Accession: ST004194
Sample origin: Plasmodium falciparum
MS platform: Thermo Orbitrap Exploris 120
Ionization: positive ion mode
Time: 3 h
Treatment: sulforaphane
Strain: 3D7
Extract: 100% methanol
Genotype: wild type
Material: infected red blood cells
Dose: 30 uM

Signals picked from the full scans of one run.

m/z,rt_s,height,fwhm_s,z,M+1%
340.245,1165,3.6e5,9,-,-
227.185,1168,3.2e5,15,-,-
279.093,1169,4.3e5,64,-,-
227.168,1172,4.3e5,9,-,-
340.249,1175,3.9e5,24,-,-
340.273,1175,3.6e5,23,2,41
453.311,1175,2.3e5,9,-,-
88.076,1176,1.2e6,30,-,-
679.481,1176,4.7e5,30,-,-
227.168,1180,4.5e5,18,-,-
75.613,1183,1.4e6,51,-,-
74.096,1183,8.9e5,29,-,-
227.169,1184,4.3e5,22,-,-
679.550,1187,5.7e5,8,-,-
340.273,1187,4.6e5,17,2,43
454.367,1187,2.2e5,7,-,-
104.107,1188,2.6e5,8,-,-
340.246,1192,4.3e5,37,2,39
435.331,1193,2.8e5,4,-,-
146.980,1196,1.4e6,38,-,-
74.096,1200,8.5e5,14,-,-
162.149,1200,1.2e6,16,-,-
80.037,1201,5.3e5,103,-,-
166.089,1202,3.8e5,47,-,-
162.149,1204,1.2e6,4,-,-
340.273,1204,4.2e5,21,-,-
74.096,1210,8.3e5,17,-,-
104.107,1210,3.9e5,4,-,-
213.178,1210,2.9e5,27,-,-
340.246,1217,4.3e5,25,-,-
77.944,1217,2.7e5,69,-,-
162.149,1218,1.8e6,9,-,-
227.169,1220,5.0e5,26,-,-
331.254,1220,2.5e5,5,-,-
340.273,1221,4.6e5,29,2,36
453.364,1223,9.9e5,90,1,21
680.553,1223,2.2e5,7,-,-
75.613,1224,1.3e6,15,-,-
162.149,1231,1.8e6,5,-,-
227.168,1231,4.4e5,52,-,-
74.096,1235,8.4e5,24,-,-
75.613,1236,1.3e6,4,-,-
679.481,1237,5.0e5,66,-,-
340.249,1237,4.8e5,4,2,35
162.149,1238,2.3e6,9,-,-
227.169,1238,6.1e5,10,-,-
679.561,1239,2.4e5,52,-,-
209.165,1246,6.6e5,82,-,-
340.273,1248,4.5e5,13,-,-
74.096,1249,7.5e5,8,-,-
104.107,1254,4.5e5,5,-,-
